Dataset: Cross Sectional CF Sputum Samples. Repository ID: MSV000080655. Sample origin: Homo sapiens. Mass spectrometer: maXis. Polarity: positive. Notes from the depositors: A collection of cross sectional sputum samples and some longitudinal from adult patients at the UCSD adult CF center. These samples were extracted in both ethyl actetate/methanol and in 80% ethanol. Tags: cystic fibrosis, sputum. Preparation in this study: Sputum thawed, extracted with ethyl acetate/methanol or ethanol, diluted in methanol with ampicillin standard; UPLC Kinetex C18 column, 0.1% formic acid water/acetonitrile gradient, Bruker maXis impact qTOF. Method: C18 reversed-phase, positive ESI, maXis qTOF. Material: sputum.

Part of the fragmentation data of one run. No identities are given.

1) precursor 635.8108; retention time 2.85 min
mz <- c(147.0600, 244.1216, 245.1223, 266.1164, 349.1878, 354.1625, 632.3422, 633.3029, 633.3494, 634.2911)
intensity <- c(23, 100, 36, 13, 16, 12, 12, 22, 15, 11)

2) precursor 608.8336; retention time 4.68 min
mz <- c(110.0519, 132.0842, 173.0802, 185.1543, 201.1126, 214.1488, 229.1091, 249.1500, 522.7793, 580.3180)
intensity <- c(22, 25, 33, 22, 100, 26, 26, 28, 23, 22)

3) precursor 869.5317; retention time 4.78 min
mz <- c(201.1127, 310.2029, 397.2429, 425.2360, 669.4164, 670.4208, 721.4245, 738.4352, 739.4327, 869.5255)
intensity <- c(41, 33, 50, 100, 69, 35, 30, 33, 34, 59)

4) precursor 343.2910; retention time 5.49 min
mz <- c(93.0432, 95.0675, 99.1093, 105.0121, 183.1891, 234.1087, 236.1908, 240.2220, 241.2218, 242.2233)
intensity <- c(12, 13, 14, 12, 13, 13, 15, 100, 14, 15)

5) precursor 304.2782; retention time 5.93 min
mz <- c(88.0566, 89.0577, 96.8696, 113.0451, 118.0713, 224.2291, 256.2555, 257.2572, 286.2689, 304.2760)
intensity <- c(46, 7, 8, 10, 38, 7, 100, 24, 8, 21)

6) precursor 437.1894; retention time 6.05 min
mz <- c(113.0556, 140.0510, 204.0478, 209.1225, 267.1040, 271.2167, 303.1201, 369.0761, 384.0898, 437.1881)
intensity <- c(11, 10, 9, 10, 10, 11, 9, 9, 9, 100)

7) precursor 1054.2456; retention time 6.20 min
mz <- c(104.0931, 134.9848, 138.8910, 167.0260, 212.0997, 358.1674, 359.1736, 372.1873, 471.2581, 912.0948)
intensity <- c(11, 10, 10, 9, 11, 100, 22, 10, 16, 10)

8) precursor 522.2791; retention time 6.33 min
mz <- c(81.0496, 85.0466, 97.0878, 142.9217, 159.0766, 184.0710, 295.1778, 337.2673, 338.2675, 474.1972)
intensity <- c(16, 16, 16, 15, 15, 16, 16, 100, 20, 14)

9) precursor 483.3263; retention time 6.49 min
mz <- c(104.0884, 111.0729, 115.0472, 124.9847, 135.0681, 173.0078, 184.0599, 311.2504, 312.2514, 483.3202)
intensity <- c(24, 15, 17, 15, 17, 23, 100, 19, 23, 29)

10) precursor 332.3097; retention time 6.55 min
mz <- c(88.0593, 105.0142, 119.0675, 121.0827, 122.0714, 146.0405, 149.0477, 284.2878, 285.2888, 332.3081)
intensity <- c(25, 33, 12, 14, 13, 12, 31, 100, 28, 20)

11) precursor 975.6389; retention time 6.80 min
mz <- c(104.0895, 184.0627, 459.2373, 496.3365, 496.3976, 497.3363, 518.3196, 519.3267, 520.3417, 916.3574)
intensity <- c(11, 15, 12, 100, 11, 37, 32, 19, 9, 8)

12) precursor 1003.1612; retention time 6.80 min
mz <- c(104.0878, 366.1262, 459.2488, 496.3424, 497.3375, 518.3158, 519.3183, 525.2643, 544.3142, 991.6600)
intensity <- c(30, 14, 15, 22, 27, 100, 18, 14, 19, 22)

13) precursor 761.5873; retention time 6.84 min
mz <- c(137.0835, 174.0417, 184.0608, 185.0626, 424.9673, 485.2535, 496.3461, 524.2783, 555.1878, 567.1962)
intensity <- c(8, 8, 100, 16, 8, 9, 9, 10, 8, 8)

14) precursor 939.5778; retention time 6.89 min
mz <- c(417.2351, 459.2452, 460.2781, 461.2754, 482.2575, 496.3401, 497.3422, 502.2892, 503.2936, 524.2670)
intensity <- c(13, 29, 20, 16, 14, 13, 10, 100, 29, 10)

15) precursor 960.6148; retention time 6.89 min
mz <- c(438.2937, 439.2968, 460.2758, 480.3044, 481.3142, 518.3198, 519.3207, 522.3526, 523.3563, 524.2685)
intensity <- c(69, 27, 24, 100, 35, 23, 19, 84, 36, 41)

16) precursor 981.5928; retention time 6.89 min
mz <- c(104.0907, 438.2909, 459.2467, 460.2743, 502.2860, 518.3180, 524.2712, 544.3331, 545.3300, 546.2798)
intensity <- c(40, 33, 31, 25, 56, 42, 30, 100, 36, 76)

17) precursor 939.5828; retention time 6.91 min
mz <- c(460.2753, 461.2772, 482.2611, 496.3521, 502.2888, 503.2976, 504.3421, 505.3385, 522.3508, 544.3389)
intensity <- c(30, 24, 32, 34, 100, 26, 41, 39, 38, 26)

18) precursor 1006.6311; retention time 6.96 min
mz <- c(104.0902, 184.0607, 482.3578, 483.3669, 502.3253, 505.3552, 522.3529, 523.3556, 544.3346, 545.3397)
intensity <- c(17, 12, 10, 12, 11, 10, 100, 50, 34, 12)

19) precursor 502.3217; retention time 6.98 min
mz <- c(98.9649, 104.0885, 223.0814, 270.8731, 313.2672, 313.3213, 314.2708, 331.0550, 443.2480, 459.2464)
intensity <- c(15, 25, 15, 15, 100, 19, 20, 15, 49, 49)

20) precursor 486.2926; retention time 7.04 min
mz <- c(107.0676, 176.9817, 194.9921, 229.0383, 313.2674, 314.2641, 363.2818, 425.2370, 443.2507, 444.2477)
intensity <- c(12, 53, 23, 12, 58, 21, 18, 24, 100, 44)

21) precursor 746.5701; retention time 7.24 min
mz <- c(184.0627, 184.0881, 185.0640, 194.9977, 213.0506, 313.2692, 337.0966, 603.5139, 605.5409, 606.5534)
intensity <- c(100, 15, 15, 26, 15, 27, 17, 15, 29, 16)

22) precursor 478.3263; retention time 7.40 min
mz <- c(84.9734, 85.0816, 95.0700, 137.1115, 180.0571, 285.2658, 306.2977, 310.3024, 341.2986, 342.3138)
intensity <- c(13, 15, 12, 13, 12, 13, 12, 29, 100, 12)

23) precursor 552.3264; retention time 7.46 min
mz <- c(86.0748, 98.9659, 124.9838, 173.0159, 184.0622, 185.0602, 242.2727, 261.1013, 367.3171, 368.3231)
intensity <- c(8, 7, 8, 7, 100, 10, 9, 7, 12, 15)

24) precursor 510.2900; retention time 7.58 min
mz <- c(124.9233, 142.9350, 167.9677, 297.9647, 367.3122, 449.2368, 450.2408, 451.2487, 467.2448, 510.2858)
intensity <- c(15, 7, 25, 6, 9, 100, 36, 9, 7, 18)

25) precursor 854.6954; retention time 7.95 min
mz <- c(97.0848, 106.0782, 176.0573, 184.0620, 370.9608, 393.9857, 445.2720, 554.3164, 613.5217, 725.4883)
intensity <- c(12, 10, 11, 100, 10, 9, 11, 10, 10, 9)

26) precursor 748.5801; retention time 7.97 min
mz <- c(109.0849, 184.0626, 185.0644, 239.2249, 265.2420, 577.5343, 578.5200, 605.5453, 606.5469, 748.5797)
intensity <- c(18, 100, 9, 7, 8, 13, 10, 19, 17, 8)

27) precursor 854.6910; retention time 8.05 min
mz <- c(184.0615, 185.0683, 233.0178, 283.0137, 369.2172, 371.0300, 508.9184, 539.0623, 571.9546, 852.6782)
intensity <- c(100, 14, 10, 11, 13, 14, 11, 10, 11, 10)

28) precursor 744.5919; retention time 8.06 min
mz <- c(111.1043, 135.1027, 184.0627, 185.0667, 228.9600, 265.2323, 605.5468, 606.5466, 606.5861, 744.5900)
intensity <- c(5, 5, 100, 8, 5, 5, 19, 11, 6, 9)

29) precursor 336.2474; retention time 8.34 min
mz <- c(123.0664, 150.0754, 150.1170, 160.9429, 166.0831, 195.0767, 224.1195, 225.1210, 226.1384, 336.2474)
intensity <- c(8, 16, 7, 8, 8, 25, 100, 27, 8, 36)

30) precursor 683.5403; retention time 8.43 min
mz <- c(349.2078, 353.2608, 353.3369, 354.2636, 503.2786, 564.3372)
intensity <- c(11, 100, 5, 18, 6, 8)

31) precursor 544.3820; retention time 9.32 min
mz <- c(152.9999, 161.0479, 185.0710, 186.0658, 225.0667, 355.2114, 376.3880, 394.3988, 474.3742, 501.3364)
intensity <- c(10, 23, 16, 10, 61, 10, 100, 34, 18, 12)

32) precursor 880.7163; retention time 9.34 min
mz <- c(184.0626, 185.0629, 305.9780, 326.0176, 339.2764, 601.5184, 603.5282, 604.5353, 605.5533, 880.7104)
intensity <- c(100, 18, 22, 15, 17, 17, 45, 28, 25, 25)

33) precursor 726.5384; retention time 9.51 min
mz <- c(163.9964, 184.0604, 185.0680, 260.1578, 306.1660, 337.2680, 338.2664, 339.2836, 364.1649, 390.2704)
intensity <- c(17, 100, 16, 16, 12, 28, 13, 22, 15, 17)

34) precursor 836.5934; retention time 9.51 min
mz <- c(86.0748, 167.9664, 184.0624, 185.0644, 207.9906, 577.5200, 747.4920, 768.5839, 769.5831, 833.5359)
intensity <- c(16, 18, 100, 19, 15, 17, 20, 28, 22, 15)

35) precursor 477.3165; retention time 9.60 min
mz <- c(80.9280, 137.0812, 153.0411, 153.0636, 154.0434, 184.8765, 225.0365, 253.0590, 365.1905, 477.3166)
intensity <- c(4, 4, 32, 4, 6, 6, 5, 4, 26, 100)

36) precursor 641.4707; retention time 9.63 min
mz <- c(216.1273, 234.1399, 262.1364, 278.1306, 280.1477, 281.1481, 283.1022, 298.1594, 320.1469, 584.3809)
intensity <- c(18, 37, 27, 24, 100, 24, 17, 32, 27, 18)

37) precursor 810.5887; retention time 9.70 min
mz <- c(86.0785, 146.9671, 149.1174, 184.0629, 185.0643, 207.9868, 337.0997, 808.4858, 808.5752, 810.5919)
intensity <- c(11, 14, 7, 100, 11, 37, 7, 7, 7, 14)

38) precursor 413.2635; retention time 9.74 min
mz <- c(169.0865, 189.0056, 206.1177, 210.1415, 238.1350, 301.1325, 302.1374, 411.3289, 411.4629, 413.2626)
intensity <- c(13, 42, 13, 14, 14, 100, 44, 14, 12, 63)

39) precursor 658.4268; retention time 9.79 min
mz <- c(133.0493, 228.1253, 246.1381, 275.1444, 292.1480, 310.1634, 546.2995, 598.4022, 600.4118, 658.4238)
intensity <- c(13, 13, 34, 15, 27, 13, 18, 24, 13, 100)

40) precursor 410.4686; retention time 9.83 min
mz <- c(159.0793, 189.0030, 204.0791, 214.2537, 215.1159, 252.0612, 301.1668, 391.0835, 401.0332, 410.4675)
intensity <- c(8, 9, 8, 11, 8, 8, 9, 10, 8, 100)

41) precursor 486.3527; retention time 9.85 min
mz <- c(81.0515, 150.0584, 167.0580, 195.1448, 262.0959, 305.1315, 374.2282, 375.2249, 376.2324, 486.3546)
intensity <- c(6, 6, 6, 6, 22, 6, 35, 6, 8, 100)

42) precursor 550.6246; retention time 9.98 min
mz <- c(134.0050, 203.0323, 219.8978, 284.8293, 298.3374, 318.9881, 338.0945, 381.1770, 547.3838, 550.6255)
intensity <- c(13, 13, 13, 13, 12, 12, 13, 11, 12, 100)

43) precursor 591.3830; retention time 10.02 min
mz <- c(124.0694, 213.0634, 214.0682, 229.0603, 256.9001, 269.1314, 309.1339, 479.2560, 481.2697, 591.3822)
intensity <- c(8, 19, 10, 9, 8, 17, 7, 9, 10, 100)

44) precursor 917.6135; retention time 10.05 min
mz <- c(415.1708, 471.2363, 472.2360, 527.2952, 528.3030, 581.2351, 637.2896, 675.3479, 693.3610, 731.4180)
intensity <- c(67, 61, 50, 100, 36, 62, 25, 24, 24, 23)

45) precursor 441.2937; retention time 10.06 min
mz <- c(85.9992, 119.9847, 124.0741, 125.0771, 272.1406, 297.1350, 315.1460, 346.0286, 370.3680, 441.2928)
intensity <- c(11, 11, 14, 13, 11, 12, 30, 14, 13, 100)

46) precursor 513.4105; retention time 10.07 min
mz <- c(180.8876, 184.8787, 219.0937, 256.2191, 256.2493, 284.1654, 329.2234, 492.5548, 511.5647, 513.4075)
intensity <- c(9, 11, 11, 10, 18, 9, 10, 11, 10, 100)

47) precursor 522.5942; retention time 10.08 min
mz <- c(176.0434, 191.1139, 240.0868, 270.2712, 271.0693, 284.1252, 327.2902, 363.1801, 419.2249, 522.5917)
intensity <- c(12, 13, 10, 12, 10, 11, 11, 13, 10, 100)

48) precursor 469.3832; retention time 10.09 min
mz <- c(80.9298, 129.0528, 135.1074, 162.9034, 163.0963, 190.0847, 217.0739, 243.9342, 267.8160, 469.3823)
intensity <- c(8, 8, 10, 8, 8, 8, 10, 10, 8, 100)

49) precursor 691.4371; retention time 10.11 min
mz <- c(205.0782, 251.0829, 270.0948, 325.1577, 441.2964, 520.2917, 571.4036, 631.4140, 632.4108, 691.4362)
intensity <- c(11, 35, 12, 15, 12, 11, 15, 19, 15, 100)

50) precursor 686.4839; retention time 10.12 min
mz <- c(189.0746, 205.0786, 233.0719, 233.1636, 251.0838, 269.0944, 308.1429, 321.0900, 325.1576, 576.3494)
intensity <- c(20, 29, 37, 15, 100, 78, 42, 16, 55, 28)

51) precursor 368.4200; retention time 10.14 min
mz <- c(103.9918, 123.0487, 164.0702, 198.2061, 219.0908, 220.0011, 230.1228, 324.3175, 351.1955, 368.4219)
intensity <- c(16, 15, 14, 13, 13, 16, 14, 22, 14, 100)

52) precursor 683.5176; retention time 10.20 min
mz <- c(233.1028, 244.1200, 251.0816, 262.1362, 269.0936, 288.1117, 290.1346, 308.1433, 325.1556, 367.2184)
intensity <- c(19, 27, 45, 21, 56, 20, 20, 100, 34, 20)

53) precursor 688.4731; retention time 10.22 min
mz <- c(205.0707, 251.0832, 252.0847, 269.0970, 305.1666, 325.1559, 381.2235, 516.3180, 576.3398, 688.4714)
intensity <- c(21, 95, 18, 40, 20, 26, 18, 18, 17, 100)

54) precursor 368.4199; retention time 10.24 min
mz <- c(98.0432, 159.9830, 162.9869, 168.0279, 188.1078, 267.2043, 279.1439, 324.1675, 324.3119, 368.4177)
intensity <- c(16, 12, 14, 15, 14, 15, 13, 13, 26, 100)

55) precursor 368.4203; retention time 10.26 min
mz <- c(71.0213, 99.0262, 146.9018, 162.9947, 176.0540, 213.0970, 231.0737, 260.1129, 329.1910, 368.4204)
intensity <- c(10, 12, 10, 11, 11, 10, 13, 12, 10, 100)

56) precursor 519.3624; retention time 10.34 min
mz <- c(90.9548, 102.0463, 111.1043, 216.9049, 270.3090, 361.1672, 407.2384, 408.2378, 517.3547, 519.3622)
intensity <- c(15, 14, 16, 22, 17, 15, 55, 17, 23, 100)

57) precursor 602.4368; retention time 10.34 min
mz <- c(133.0492, 179.0596, 207.0569, 225.0667, 281.1328, 299.1428, 337.1971, 490.3145, 545.3809, 602.4373)
intensity <- c(17, 25, 15, 100, 17, 16, 21, 19, 19, 56)

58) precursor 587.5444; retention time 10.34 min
mz <- c(87.9554, 159.0641, 168.0243, 173.0621, 185.1477, 216.9097, 241.2071, 441.2943, 443.3112, 587.5460)
intensity <- c(11, 12, 12, 14, 14, 17, 20, 18, 12, 100)

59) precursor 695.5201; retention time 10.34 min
mz <- c(102.9481, 216.9077, 257.1280, 274.1315, 292.1489, 302.1312, 320.1436, 321.1464, 506.3514, 693.4619)
intensity <- c(12, 13, 16, 24, 16, 29, 100, 43, 13, 13)

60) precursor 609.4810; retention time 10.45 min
mz <- c(177.1309, 202.1123, 204.1284, 241.2062, 248.1174, 250.1371, 276.1154, 282.2721, 283.2512, 310.3025)
intensity <- c(23, 27, 100, 19, 30, 32, 98, 36, 18, 19)

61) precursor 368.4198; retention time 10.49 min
mz <- c(78.9616, 105.0690, 161.1217, 190.8884, 202.0786, 210.1124, 228.2295, 247.0643, 283.2176, 368.4200)
intensity <- c(11, 17, 16, 13, 12, 16, 11, 13, 12, 100)

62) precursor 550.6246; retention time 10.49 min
mz <- c(80.9297, 251.0739, 307.1014, 308.0970, 363.1650, 363.2159, 364.1678, 419.2273, 497.2751, 550.6227)
intensity <- c(16, 16, 28, 27, 52, 18, 26, 40, 67, 100)

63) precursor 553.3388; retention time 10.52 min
mz <- c(68.0779, 106.9504, 107.0429, 162.9820, 183.0195, 296.3235, 497.2732, 550.6278, 550.9989, 551.6349)
intensity <- c(9, 11, 9, 15, 12, 10, 44, 100, 11, 14)

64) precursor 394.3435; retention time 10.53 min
mz <- c(93.0394, 116.0326, 134.0814, 140.8853, 152.9510, 162.0349, 177.0659, 271.1646, 329.1842, 394.3417)
intensity <- c(13, 13, 53, 12, 12, 11, 12, 14, 14, 100)

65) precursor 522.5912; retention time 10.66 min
mz <- c(80.9296, 87.9627, 90.9547, 162.9842, 176.0509, 194.0212, 218.9225, 282.3079, 456.1811, 522.5956)
intensity <- c(12, 10, 10, 10, 10, 11, 10, 13, 13, 100)

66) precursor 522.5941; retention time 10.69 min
mz <- c(134.9870, 146.9932, 165.0978, 176.0496, 185.0934, 198.0099, 206.8885, 216.9115, 282.3001, 522.5895)
intensity <- c(23, 11, 11, 11, 12, 11, 11, 12, 11, 100)

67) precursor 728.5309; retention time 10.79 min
mz <- c(227.1915, 233.0749, 251.0846, 279.0792, 297.0901, 298.0907, 339.2841, 353.1529, 354.1727, 409.2180)
intensity <- c(21, 17, 18, 65, 100, 21, 21, 57, 21, 22)

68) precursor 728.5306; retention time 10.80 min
mz <- c(189.0807, 207.0858, 251.0840, 279.0794, 280.0836, 297.0915, 298.0918, 353.1563, 409.2173, 410.2216)
intensity <- c(18, 33, 16, 100, 17, 65, 27, 57, 37, 20)

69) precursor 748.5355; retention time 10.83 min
mz <- c(81.0784, 179.1727, 184.0621, 185.0572, 216.9152, 303.8034, 313.1219, 343.2245, 746.5980, 748.5424)
intensity <- c(14, 11, 100, 18, 14, 11, 12, 12, 15, 29)

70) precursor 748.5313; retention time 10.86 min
mz <- c(95.0659, 98.0571, 184.0631, 216.9149, 251.0869, 265.2488, 688.5240, 746.5906, 746.8458, 748.5322)
intensity <- c(24, 22, 100, 17, 17, 16, 17, 22, 21, 27)

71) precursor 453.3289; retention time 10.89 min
mz <- c(80.9268, 90.9604, 134.0048, 134.9872, 137.0879, 187.0250, 188.0283, 219.0492, 233.0387, 453.3322)
intensity <- c(11, 11, 12, 22, 11, 100, 12, 10, 10, 24)

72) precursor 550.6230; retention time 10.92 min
mz <- c(76.9339, 87.9701, 122.0775, 124.0718, 139.8717, 180.0857, 180.1097, 199.1244, 282.2683, 550.6242)
intensity <- c(15, 14, 14, 17, 14, 17, 15, 15, 16, 100)

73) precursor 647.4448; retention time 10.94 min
mz <- c(161.0481, 193.0365, 211.0476, 229.0605, 424.1953, 475.1834, 535.3147, 536.3251, 587.4154, 647.4447)
intensity <- c(6, 8, 8, 24, 6, 7, 14, 8, 7, 100)

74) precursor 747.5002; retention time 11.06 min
mz <- c(184.0613, 251.0831, 252.0854, 269.0927, 270.0953, 575.3594, 687.4806, 744.5399, 745.5336, 747.5033)
intensity <- c(54, 22, 12, 27, 13, 9, 11, 26, 10, 100)

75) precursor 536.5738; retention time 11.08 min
mz <- c(51.0251, 162.0417, 282.2714, 283.2721, 284.2862, 285.3025, 299.2994, 502.0890, 520.5734, 536.5737)
intensity <- c(3, 3, 26, 4, 11, 3, 6, 3, 3, 100)

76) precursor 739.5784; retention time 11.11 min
mz <- c(205.0804, 216.9203, 223.0877, 224.0893, 233.0705, 251.0824, 269.0938, 290.1385, 308.1440, 309.1429)
intensity <- c(7, 9, 7, 7, 10, 30, 100, 8, 15, 30)

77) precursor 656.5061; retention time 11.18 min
mz <- c(105.8738, 151.0575, 151.0888, 179.0596, 197.0724, 207.0522, 225.0657, 226.0677, 337.1955, 411.3058)
intensity <- c(8, 10, 8, 9, 13, 13, 100, 20, 11, 10)

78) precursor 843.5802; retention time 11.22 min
mz <- c(89.0405, 124.0699, 166.0858, 347.1610, 364.1745, 365.9858, 588.3837, 714.8315, 782.5551, 843.5778)
intensity <- c(19, 26, 20, 29, 21, 20, 20, 20, 21, 100)

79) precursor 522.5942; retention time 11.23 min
mz <- c(89.0405, 134.9875, 136.0753, 158.9492, 216.9128, 226.9423, 270.3044, 281.0278, 520.5599, 522.5915)
intensity <- c(13, 14, 13, 26, 13, 13, 14, 15, 14, 100)

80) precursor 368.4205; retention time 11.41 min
mz <- c(89.0891, 102.0503, 119.0457, 151.0536, 162.0392, 185.0233, 187.9990, 189.0253, 325.3296, 368.4202)
intensity <- c(12, 11, 18, 13, 14, 13, 13, 12, 13, 100)

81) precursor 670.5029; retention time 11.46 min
mz <- c(103.0191, 113.0791, 133.0726, 221.0703, 446.2460, 453.2329, 536.5764, 545.3964, 558.3746, 670.4999)
intensity <- c(13, 14, 14, 14, 19, 14, 14, 16, 37, 100)

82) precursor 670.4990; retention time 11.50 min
mz <- c(205.1266, 239.0810, 283.8333, 294.1224, 446.2472, 447.1614, 558.3729, 559.3810, 560.3773, 670.4976)
intensity <- c(6, 8, 6, 10, 13, 7, 27, 7, 7, 100)

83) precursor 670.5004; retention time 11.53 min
mz <- c(134.9825, 216.9076, 240.0853, 276.1113, 277.1158, 349.1863, 446.2486, 558.3761, 559.3716, 670.5016)
intensity <- c(5, 8, 9, 7, 7, 5, 12, 28, 10, 100)

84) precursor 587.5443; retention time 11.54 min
mz <- c(148.9231, 149.0080, 190.0119, 199.1390, 216.9142, 231.9780, 285.9442, 376.2867, 585.5312, 587.5447)
intensity <- c(14, 15, 22, 17, 18, 15, 16, 15, 17, 100)

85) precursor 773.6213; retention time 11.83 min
mz <- c(184.0617, 233.0207, 281.1238, 285.0862, 307.0650, 317.1371, 359.0169, 397.2320, 437.2108, 596.5354)
intensity <- c(100, 15, 14, 19, 16, 14, 13, 14, 14, 13)

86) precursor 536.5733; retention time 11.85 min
mz <- c(128.0923, 217.0972, 284.2882, 285.2909, 296.8129, 309.0889, 340.3608, 363.1659, 499.3089, 536.5745)
intensity <- c(5, 4, 10, 5, 5, 5, 5, 4, 4, 100)

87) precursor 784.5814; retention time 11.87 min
mz <- c(86.8828, 87.0798, 175.1174, 184.0615, 201.0993, 294.2396, 467.2623, 600.4993, 691.0557, 722.5415)
intensity <- c(13, 15, 14, 100, 16, 14, 14, 14, 13, 13)

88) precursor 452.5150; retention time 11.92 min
mz <- c(82.9239, 135.1051, 149.0047, 160.0260, 175.0162, 190.0107, 221.0313, 228.2598, 281.0841, 452.5155)
intensity <- c(12, 10, 11, 11, 12, 10, 11, 11, 11, 100)

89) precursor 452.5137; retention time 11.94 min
mz <- c(82.9238, 97.0789, 132.9712, 134.0095, 166.0956, 176.0564, 218.9111, 228.1364, 228.2616, 452.5128)
intensity <- c(10, 12, 11, 11, 11, 17, 10, 11, 18, 100)

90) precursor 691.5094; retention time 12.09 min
mz <- c(133.0652, 196.0316, 216.9118, 258.9900, 274.9451, 352.8932, 384.8456, 580.3881, 689.4958, 691.5063)
intensity <- c(15, 15, 24, 17, 15, 18, 15, 22, 42, 100)

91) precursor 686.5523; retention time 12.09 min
mz <- c(131.0570, 151.9860, 153.0048, 195.0541, 221.0376, 222.0420, 223.0522, 241.0603, 242.0705, 297.1231)
intensity <- c(18, 17, 19, 22, 40, 25, 28, 100, 31, 36)

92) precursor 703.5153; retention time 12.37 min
mz <- c(163.1375, 216.9144, 226.9469, 230.9779, 261.1794, 321.8860, 448.3248, 455.1060, 591.3843, 703.5124)
intensity <- c(12, 15, 17, 10, 10, 15, 12, 10, 19, 100)

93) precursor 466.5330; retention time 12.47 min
mz <- c(85.0779, 98.0769, 158.9491, 167.0607, 189.0010, 239.1393, 242.2752, 260.1195, 406.1534, 466.5292)
intensity <- c(11, 14, 11, 12, 11, 15, 11, 11, 12, 100)

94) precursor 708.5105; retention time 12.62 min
mz <- c(350.1570, 495.2610, 551.3247, 607.3905, 608.3934, 609.3976, 639.4876, 663.4490, 664.4517, 705.5199)
intensity <- c(21, 27, 90, 100, 46, 20, 26, 45, 49, 21)

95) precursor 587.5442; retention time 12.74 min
mz <- c(90.9580, 176.0559, 198.2203, 216.9115, 218.9078, 233.0228, 256.8116, 262.1080, 365.1115, 587.5453)
intensity <- c(17, 17, 19, 17, 17, 24, 16, 17, 19, 100)

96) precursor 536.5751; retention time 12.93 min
mz <- c(80.9264, 134.9857, 137.1188, 190.0084, 282.2716, 284.2946, 285.3000, 299.2986, 333.1497, 536.5727)
intensity <- c(10, 17, 11, 10, 48, 14, 11, 10, 10, 100)

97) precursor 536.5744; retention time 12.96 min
mz <- c(147.0003, 176.0529, 218.9132, 234.0967, 264.2602, 281.2908, 282.2705, 283.2739, 285.2895, 536.5734)
intensity <- c(22, 15, 18, 16, 21, 21, 100, 25, 15, 80)

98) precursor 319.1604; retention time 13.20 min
mz <- c(89.0179, 134.0557, 154.0693, 156.0498, 212.0964, 213.1040, 214.1034, 237.1022, 278.1317, 319.1599)
intensity <- c(8, 16, 8, 9, 10, 64, 12, 19, 10, 100)

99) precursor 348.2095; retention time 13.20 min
mz <- c(148.0737, 165.0989, 189.1017, 206.1301, 207.1128, 230.1309, 231.1328, 248.1415, 249.1455, 290.1567)
intensity <- c(50, 25, 44, 63, 39, 100, 19, 40, 13, 22)

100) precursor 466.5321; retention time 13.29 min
mz <- c(102.0785, 159.0016, 184.8801, 214.2383, 230.9287, 254.9447, 295.1475, 328.1531, 360.1142, 466.5306)
intensity <- c(12, 11, 11, 12, 10, 12, 11, 13, 10, 100)

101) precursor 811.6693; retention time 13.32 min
mz <- c(184.0613, 184.0882, 185.0650, 207.9872, 292.0988, 339.2852, 428.8078, 605.5770, 625.5063, 809.5701)
intensity <- c(100, 14, 10, 37, 11, 11, 9, 13, 10, 9)

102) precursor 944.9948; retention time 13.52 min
mz <- c(101.0546, 203.0635, 302.1350, 418.0697, 590.8251, 725.2961, 727.6268, 852.4547, 927.9528, 944.9849)
intensity <- c(34, 40, 32, 40, 34, 42, 37, 34, 36, 100)

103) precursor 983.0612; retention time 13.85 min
mz <- c(294.1237, 321.2360, 543.8501, 606.7167, 765.2949, 772.5767, 837.6153, 922.0059, 923.0021, 924.9760)
intensity <- c(14, 14, 13, 14, 15, 13, 14, 100, 35, 12)

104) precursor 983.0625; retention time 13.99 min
mz <- c(270.3006, 638.7304, 706.8115, 813.0645, 890.7228, 892.5630, 918.8918, 922.0084, 922.1224, 923.0179)
intensity <- c(11, 8, 8, 10, 8, 9, 8, 100, 14, 30)
